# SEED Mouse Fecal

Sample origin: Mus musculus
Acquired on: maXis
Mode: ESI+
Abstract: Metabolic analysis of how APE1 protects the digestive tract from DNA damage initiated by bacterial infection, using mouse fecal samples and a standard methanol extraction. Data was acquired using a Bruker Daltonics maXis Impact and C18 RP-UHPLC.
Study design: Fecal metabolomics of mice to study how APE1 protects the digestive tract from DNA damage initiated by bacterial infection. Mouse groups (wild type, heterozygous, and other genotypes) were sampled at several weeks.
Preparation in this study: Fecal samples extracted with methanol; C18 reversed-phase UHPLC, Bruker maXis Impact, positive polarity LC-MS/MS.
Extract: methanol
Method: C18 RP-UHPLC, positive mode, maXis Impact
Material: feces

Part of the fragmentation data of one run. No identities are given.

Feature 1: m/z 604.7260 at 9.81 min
123.038 41
137.053 55
153.048 24
181.080 35
193.078 37
195.092 24
197.072 47
200.947 194
237.101 39
253.132 24
267.113 31
409.255 30
438.277 34
496.319 29
543.462 47
554.353 34
557.492 33
601.374 24
601.434 33
601.469 51
602.492 47
604.725 999

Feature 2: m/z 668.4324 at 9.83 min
137.054 23
181.078 24
655.423 29
655.673 49
666.432 519
666.682 762
668.431 999

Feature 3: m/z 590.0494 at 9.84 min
123.038 48
137.054 30
181.077 39
184.882 24
197.074 45
209.073 24
252.867 28
529.445 42
587.534 734
588.537 307
590.049 999

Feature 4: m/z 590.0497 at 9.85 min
123.039 67
137.053 24
179.061 20
181.078 29
183.057 21
184.884 24
209.073 27
251.120 21
529.443 28
587.401 25
587.534 657
588.448 29
588.538 316
590.050 999

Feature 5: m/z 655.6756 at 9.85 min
653.422 918
653.757 999
654.089 546
655.676 582

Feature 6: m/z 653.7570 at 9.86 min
123.038 15
137.052 25
179.065 11
181.078 22
184.884 13
193.077 12
195.098 10
197.076 12
221.105 12
223.089 10
226.946 11
235.125 11
237.104 18
255.113 15
293.129 10
295.142 17
311.138 11
329.150 14
634.899 23
635.146 31
635.390 15
653.756 999

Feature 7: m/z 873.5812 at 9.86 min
123.039 11
226.947 12
802.864 7
803.200 10
803.535 11
817.543 9
817.880 11
818.206 14
824.521 7
824.860 14
851.562 62
851.896 72
852.232 69
852.561 38
852.893 12
853.542 11
853.873 10
854.206 7
854.550 7
871.464 7
871.574 9
873.579 999

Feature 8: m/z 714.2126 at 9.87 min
123.039 81
137.053 42
181.080 45
193.079 33
195.095 36
197.073 45
200.945 32
209.072 29
221.110 27
237.102 29
329.149 29
668.097 32
677.427 27
677.935 27
702.954 38
710.955 34
711.335 26
711.455 39
711.782 51
712.119 51
712.455 58
714.212 999

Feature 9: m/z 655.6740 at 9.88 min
653.420 864
653.755 999
654.089 596
655.674 695

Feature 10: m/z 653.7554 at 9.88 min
121.059 12
123.039 28
137.054 33
165.046 12
175.128 12
179.061 14
181.078 27
193.081 17
195.093 17
197.073 19
207.092 13
209.073 20
235.122 17
237.103 17
255.115 12
295.144 16
311.138 13
634.897 12
635.137 25
635.395 21
635.644 23
653.754 999

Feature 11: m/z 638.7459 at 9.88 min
123.039 52
137.054 17
181.080 23
195.094 26
197.074 29
200.946 30
209.070 17
211.087 18
223.087 16
226.943 17
237.102 30
293.127 17
295.143 18
311.139 15
329.151 33
624.140 22
624.393 26
635.147 44
635.400 55
635.645 42
635.894 27
638.746 999

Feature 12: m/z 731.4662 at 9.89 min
123.039 20
137.053 15
195.093 28
197.071 20
200.945 17
211.087 19
226.944 18
237.105 22
713.959 115
714.210 199
714.460 114
714.709 72
714.963 28
715.212 22
715.697 16
728.477 32
728.985 21
729.380 22
729.443 18
729.508 15
729.573 23
731.468 999

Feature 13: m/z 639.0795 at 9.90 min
123.037 51
137.053 30
158.962 13
179.061 16
181.076 18
195.095 13
197.071 20
200.947 40
209.073 19
221.109 17
223.089 15
237.104 18
267.115 14
283.107 13
295.141 14
311.287 13
329.150 12
482.297 13
624.141 15
624.389 16
635.897 12
639.079 999

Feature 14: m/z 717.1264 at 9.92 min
123.037 32
137.053 22
181.079 29
197.072 23
669.396 27
670.388 36
702.376 24
702.949 73
703.203 102
703.453 60
703.704 44
703.957 32
713.958 426
714.209 626
714.459 563
714.710 363
714.961 192
715.210 83
715.456 48
715.540 25
717.126 999

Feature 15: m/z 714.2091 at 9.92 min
123.038 62
137.054 42
181.079 22
193.078 28
197.072 26
209.075 23
237.104 23
255.113 23
385.178 22
669.387 32
670.392 41
677.693 21
677.942 36
693.685 30
702.385 33
702.948 48
711.446 67
711.512 23
711.787 70
712.118 88
712.452 35
714.208 999

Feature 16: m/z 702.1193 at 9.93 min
123.039 34
137.054 30
181.077 17
200.946 17
209.071 19
226.945 73
255.112 23
267.113 21
329.145 21
666.683 23
666.928 19
682.676 36
682.927 20
683.172 18
698.465 98
698.969 170
699.406 17
699.466 116
699.535 41
699.701 18
699.959 46
702.118 999

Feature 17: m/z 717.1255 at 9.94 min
123.037 34
670.397 31
702.382 30
702.950 79
703.203 100
703.454 58
703.702 45
713.957 420
714.209 680
714.460 525
714.712 314
714.963 190
715.220 52
715.461 43
715.558 21
717.125 999

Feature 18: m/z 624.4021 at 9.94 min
477.973 37
539.991 124
558.002 47
622.012 999
624.403 278

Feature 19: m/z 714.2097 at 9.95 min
123.037 49
137.053 34
153.047 22
197.071 25
237.104 25
251.116 22
253.097 26
329.145 28
669.391 27
687.772 29
688.115 58
688.447 45
688.773 24
693.686 29
702.380 29
702.955 39
711.317 22
711.449 82
711.784 109
712.116 63
712.455 52
714.208 999

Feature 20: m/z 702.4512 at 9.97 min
123.038 39
137.052 11
193.078 12
195.095 12
197.073 16
209.071 11
226.945 58
253.096 11
671.915 13
682.427 17
682.674 20
682.924 23
683.171 15
698.969 87
699.321 12
699.466 76
699.563 16
699.695 11
699.966 27
700.440 12
700.689 16
702.450 999

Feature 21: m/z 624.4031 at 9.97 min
477.976 42
539.991 129
558.001 38
622.012 999
624.403 413

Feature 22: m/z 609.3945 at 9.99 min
123.038 23
137.053 13
181.079 17
193.077 18
200.946 89
209.069 10
211.088 14
226.946 10
237.106 10
255.112 12
271.109 9
293.127 11
295.144 11
307.138 12
309.125 9
311.138 12
323.140 8
325.147 9
607.298 10
607.403 10
607.891 114
609.394 999

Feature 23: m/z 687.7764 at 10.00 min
123.037 19
137.052 20
181.077 21
195.094 18
197.072 19
209.073 10
226.945 14
237.101 10
255.114 13
269.129 10
295.144 11
329.147 21
385.173 11
629.530 10
655.916 11
671.417 20
671.668 38
671.918 24
685.355 16
685.421 25
685.523 25
687.776 999

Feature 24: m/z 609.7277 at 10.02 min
123.037 22
137.054 13
179.061 7
181.076 10
193.078 7
195.092 8
197.073 10
200.946 80
209.071 6
221.107 8
226.943 9
237.102 15
251.120 6
295.141 8
307.139 6
329.148 7
336.913 13
607.305 8
607.385 12
607.892 82
608.145 125
609.727 999

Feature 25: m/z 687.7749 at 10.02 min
123.038 39
158.960 11
181.078 21
195.093 13
197.072 16
209.072 13
239.080 12
253.129 11
311.137 15
329.149 24
369.179 14
385.172 13
627.516 12
655.675 19
667.179 16
667.439 15
671.668 17
672.171 12
685.417 38
685.549 28
685.610 14
687.774 999

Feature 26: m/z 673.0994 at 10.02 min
123.038 26
181.079 27
200.946 51
223.087 13
251.120 16
336.915 13
369.177 13
655.417 36
655.672 58
655.924 53
656.172 13
660.659 17
660.911 13
669.934 32
670.180 38
670.440 48
670.682 18
670.937 26
671.353 15
671.414 44
671.532 30
673.100 999

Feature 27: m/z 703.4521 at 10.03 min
123.038 55
137.053 23
158.959 23
181.079 30
193.077 18
195.093 29
197.071 27
200.947 43
226.945 121
253.097 20
255.111 19
362.914 26
691.941 33
692.193 46
692.446 23
699.966 32
700.456 22
700.528 17
701.413 219
701.545 40
701.781 25
703.452 999

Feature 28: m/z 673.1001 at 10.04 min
123.037 27
137.052 16
181.077 26
197.071 17
200.945 54
226.945 15
329.142 18
336.917 18
655.422 37
655.669 41
655.920 29
656.174 18
656.429 18
669.933 42
670.185 31
670.435 42
670.679 17
670.928 19
671.369 23
671.419 38
671.535 31
673.099 999

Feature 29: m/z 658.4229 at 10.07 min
123.037 38
137.053 21
181.078 29
193.078 22
221.110 19
237.104 18
295.145 20
638.402 27
638.651 33
638.898 30
644.414 37
644.661 31
644.914 29
655.421 386
655.542 24
655.671 488
655.922 402
656.172 207
656.420 111
656.669 38
656.914 20
658.423 999

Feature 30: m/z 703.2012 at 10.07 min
90.975 15
123.036 41
137.052 17
158.958 20
197.071 26
209.072 19
211.089 30
226.944 112
237.102 28
238.105 17
251.117 20
385.170 19
658.092 26
658.420 35
658.759 16
691.941 29
692.190 33
692.446 21
700.541 18
701.409 72
701.531 35
703.199 999

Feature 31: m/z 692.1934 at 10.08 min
123.036 50
137.054 31
158.961 28
181.075 30
221.109 19
226.943 39
237.103 29
255.112 29
313.156 19
329.146 42
403.175 22
655.671 20
672.762 108
673.099 104
673.431 66
673.768 24
680.937 36
688.440 26
688.942 21
689.111 19
689.342 21
692.193 999

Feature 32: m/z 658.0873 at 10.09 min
123.036 42
179.063 15
181.077 31
193.078 21
197.070 23
255.112 25
638.392 19
638.651 32
638.895 18
644.408 22
644.659 30
644.914 28
655.354 19
655.417 342
655.537 40
655.668 494
655.919 359
656.168 207
656.422 89
656.553 19
658.088 999

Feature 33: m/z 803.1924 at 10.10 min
123.036 7
158.957 7
181.076 7
193.077 7
226.943 15
751.474 7
780.161 7
780.494 13
780.826 8
783.497 11
783.744 17
783.994 19
784.248 13
799.506 42
799.837 90
800.176 65
800.507 41
800.844 20
801.172 8
801.498 9
801.603 7
803.191 999

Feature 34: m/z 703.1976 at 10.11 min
123.037 31
158.957 16
181.077 25
193.075 17
195.093 15
197.071 19
209.070 17
226.944 84
237.099 17
255.110 19
267.112 21
362.913 26
369.173 15
658.086 21
658.420 19
691.940 36
692.187 22
699.958 18
701.376 29
701.413 28
701.538 49
703.197 999

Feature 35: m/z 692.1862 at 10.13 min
123.036 33
137.052 21
158.956 26
177.081 19
179.059 17
181.076 17
183.053 15
193.075 23
195.092 16
197.070 21
209.071 15
226.942 43
237.100 27
329.144 19
345.139 15
643.739 16
672.763 26
673.100 18
689.339 18
689.464 21
689.534 17
692.186 999

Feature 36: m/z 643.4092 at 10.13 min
123.037 37
132.981 15
137.051 19
181.074 26
195.091 20
197.070 48
200.944 27
209.071 23
211.085 16
223.085 22
226.940 17
237.099 15
253.096 17
255.110 17
329.144 26
627.378 17
640.408 19
641.310 29
641.407 26
641.482 26
641.561 17
643.406 999

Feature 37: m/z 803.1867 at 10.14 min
123.035 9
137.052 10
226.939 18
237.099 9
761.971 9
783.487 11
783.737 23
783.987 21
784.237 18
784.484 14
784.828 14
785.158 18
785.495 14
799.496 159
799.831 251
800.167 233
800.500 112
800.835 45
801.174 14
801.482 16
801.634 12
803.185 999

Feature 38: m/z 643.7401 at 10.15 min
123.036 37
137.052 19
163.064 13
179.059 12
181.074 15
193.076 16
197.070 33
200.942 32
209.068 15
211.087 14
235.119 13
255.111 18
313.147 15
329.145 34
341.138 13
627.634 12
640.908 20
641.313 22
641.408 23
641.513 20
641.910 14
643.741 999

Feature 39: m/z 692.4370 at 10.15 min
90.972 11
123.037 30
137.051 14
181.075 16
195.089 14
197.069 13
200.943 11
223.084 17
226.940 23
237.100 11
255.106 12
311.130 12
329.142 19
385.166 11
674.912 16
675.159 19
675.410 18
680.923 14
681.176 16
689.327 11
690.332 11
692.436 999

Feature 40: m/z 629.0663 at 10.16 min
123.036 24
137.051 11
181.076 30
183.057 8
193.077 13
195.090 14
197.068 23
209.071 17
226.941 13
237.100 12
239.075 10
253.093 17
255.110 17
281.124 10
313.149 9
327.128 9
329.144 18
571.480 11
627.276 10
627.385 51
627.504 42
629.066 999

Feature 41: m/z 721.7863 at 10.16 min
123.036 20
181.076 18
193.075 14
195.092 10
197.067 21
200.940 11
226.941 14
253.094 12
329.141 16
691.932 19
692.188 18
692.438 16
702.941 97
703.193 144
703.441 139
703.693 79
703.942 21
704.191 15
718.199 13
718.453 14
719.439 19
721.786 999

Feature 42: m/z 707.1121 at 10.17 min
123.037 17
137.050 11
197.071 12
200.943 27
226.940 16
329.137 14
385.162 14
686.665 11
691.934 88
692.184 133
692.437 126
692.685 65
692.936 33
703.191 36
703.443 235
703.555 14
703.691 217
703.943 133
704.194 63
704.443 22
705.431 12
707.111 999

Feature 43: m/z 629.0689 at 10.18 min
123.037 28
137.051 21
158.956 14
163.067 7
177.082 8
179.062 7
181.075 13
193.075 16
195.092 10
197.071 18
221.105 7
237.100 15
253.093 8
255.110 12
267.111 8
323.129 7
325.151 13
329.146 10
627.322 10
627.382 25
627.508 35
629.068 999

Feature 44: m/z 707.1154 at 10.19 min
123.036 11
137.051 11
193.077 10
200.944 31
226.943 14
237.101 15
255.109 10
295.138 12
691.934 85
692.186 99
692.438 104
692.690 69
692.943 25
703.193 38
703.445 214
703.696 201
703.949 118
704.197 54
704.446 28
705.345 10
705.467 10
707.114 999

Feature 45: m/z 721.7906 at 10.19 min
123.036 29
179.061 15
181.076 26
193.078 17
195.093 14
197.070 16
211.085 15
226.942 15
255.111 22
325.148 15
677.761 16
681.185 32
686.170 19
691.932 17
692.192 23
692.437 19
702.941 163
703.194 258
703.444 207
703.697 146
703.943 42
721.789 999

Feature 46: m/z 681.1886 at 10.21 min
123.037 46
137.053 39
181.078 39
197.072 45
226.942 43
253.096 29
255.111 25
267.107 25
663.913 34
664.162 64
664.412 57
664.671 27
677.441 155
677.770 747
677.933 27
678.105 640
678.438 386
678.629 26
678.773 142
679.103 24
679.433 57
681.188 999

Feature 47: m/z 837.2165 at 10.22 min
123.038 10
226.943 24
362.915 11
430.896 7
784.838 8
785.169 9
785.498 6
814.183 19
814.514 26
814.851 9
815.178 13
817.531 6
820.269 6
822.539 6
833.530 8
833.868 13
834.202 12
834.531 7
834.863 6
835.390 6
835.569 6
837.216 999

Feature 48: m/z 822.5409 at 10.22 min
123.038 7
137.052 7
200.947 7
226.946 8
770.495 6
799.503 21
799.840 43
800.173 24
800.513 13
800.844 8
802.863 43
803.193 32
803.526 23
803.862 13
804.220 6
806.026 6
819.534 7
820.025 10
820.269 16
820.524 20
820.771 12
822.541 999

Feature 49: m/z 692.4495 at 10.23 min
123.038 15
158.961 7
179.063 9
181.081 8
193.077 9
195.096 5
197.074 8
209.073 9
211.087 9
226.945 17
235.125 5
237.102 6
255.112 9
329.150 10
341.148 6
675.161 5
675.428 8
680.941 8
681.192 8
689.589 6
690.549 5
692.449 999

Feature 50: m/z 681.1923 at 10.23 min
123.038 43
663.914 35
664.162 37
664.419 33
677.440 200
677.773 999
678.109 875
678.443 388
678.776 174
679.109 48
679.442 46
681.191 925

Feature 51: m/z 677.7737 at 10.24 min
123.037 30
137.053 13
158.961 15
181.078 14
200.946 46
226.947 13
237.104 12
329.147 18
336.918 12
629.081 15
642.154 12
659.184 13
663.916 25
664.169 13
664.421 16
674.922 63
675.176 54
675.425 64
675.675 16
675.923 15
676.171 12
677.774 999

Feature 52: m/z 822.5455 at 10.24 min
123.039 8
197.074 9
226.946 8
525.337 6
770.492 7
799.513 16
799.850 20
800.178 15
800.520 12
802.867 22
803.198 23
803.532 20
803.863 8
818.858 6
819.194 7
819.522 12
820.032 8
820.277 13
820.521 21
820.775 9
821.019 8
822.545 999

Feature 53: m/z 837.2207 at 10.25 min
123.037 6
153.048 6
181.078 6
197.071 8
226.948 20
362.916 8
770.495 7
784.840 9
785.177 9
814.180 8
814.522 16
814.854 5
815.184 6
820.776 6
833.534 24
833.869 44
834.201 40
834.536 25
834.870 11
835.545 9
837.220 999

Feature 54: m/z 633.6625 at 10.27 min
90.974 37
123.039 83
158.960 88
181.078 66
183.059 50
195.094 38
197.071 75
209.073 62
226.946 123
237.102 51
255.115 59
269.128 39
325.153 37
329.149 105
630.078 127
630.419 60
630.895 204
631.148 183
631.400 164
631.525 66
631.652 108
633.661 999

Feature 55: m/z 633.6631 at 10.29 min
90.976 41
123.037 89
137.052 35
158.959 54
179.062 41
181.079 45
195.093 41
197.073 42
226.946 92
255.115 38
329.152 64
630.083 53
630.419 43
630.532 42
630.900 157
631.147 281
631.337 34
631.399 241
631.525 47
631.651 121
631.899 65
633.664 999

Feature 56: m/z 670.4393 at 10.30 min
123.038 141
137.054 46
181.079 69
193.076 45
195.094 63
197.073 48
200.947 48
209.072 57
223.087 50
226.947 53
237.105 71
295.141 40
311.137 45
329.146 56
367.162 38
648.094 98
648.423 122
648.756 51
653.162 55
653.410 41
653.666 42
670.437 999

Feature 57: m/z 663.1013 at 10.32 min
117.086 9
123.038 30
137.054 12
153.048 10
181.077 10
195.092 11
197.073 10
211.087 11
226.946 27
295.145 12
309.161 10
329.147 22
642.658 10
644.418 13
644.669 27
644.915 15
659.426 28
659.683 53
659.934 27
660.180 16
661.521 10
663.100 999

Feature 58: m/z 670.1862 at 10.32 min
123.038 82
137.053 53
158.961 35
181.078 49
193.077 30
195.094 51
197.076 31
209.073 58
211.090 44
221.110 39
226.947 30
237.105 37
251.118 33
329.149 30
648.088 203
648.425 209
648.759 114
649.096 52
653.413 35
667.430 43
668.448 35
670.187 999

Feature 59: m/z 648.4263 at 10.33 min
123.038 25
137.053 20
181.079 17
193.079 19
195.095 17
197.073 14
255.111 22
329.148 34
629.411 17
630.900 17
631.147 22
631.406 15
633.413 18
633.664 25
633.917 19
644.669 16
644.920 83
645.171 74
645.418 31
645.522 27
645.678 16
648.425 999

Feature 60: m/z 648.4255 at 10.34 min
123.038 22
137.054 10
181.080 15
193.080 8
195.096 9
197.073 14
209.071 8
255.114 18
329.149 20
585.511 10
630.897 9
631.150 11
631.396 8
633.415 13
633.663 18
633.918 11
644.672 20
644.922 54
645.170 33
645.421 34
645.529 16
648.425 999

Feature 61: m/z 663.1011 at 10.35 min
123.038 28
181.077 10
197.074 18
200.949 9
209.073 16
211.089 9
226.945 19
237.104 10
255.113 18
329.146 12
644.410 12
644.673 15
644.920 15
659.180 10
659.431 24
659.524 11
659.572 13
659.683 43
659.931 37
660.511 15
661.470 10
663.100 999

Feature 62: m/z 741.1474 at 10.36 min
123.039 26
181.078 16
195.093 25
197.073 14
200.948 21
209.072 14
226.947 16
237.105 20
251.118 14
255.114 16
703.702 15
725.220 14
725.463 14
728.472 31
728.723 42
728.975 34
729.228 16
737.483 24
738.471 15
739.479 298
739.553 14
741.147 999

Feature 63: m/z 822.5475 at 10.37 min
123.038 5
804.187 11
804.521 14
804.857 10
818.861 42
819.196 87
819.530 76
819.866 41
820.022 9
820.199 20
820.279 13
820.530 26
820.778 8
821.022 6
822.549 999
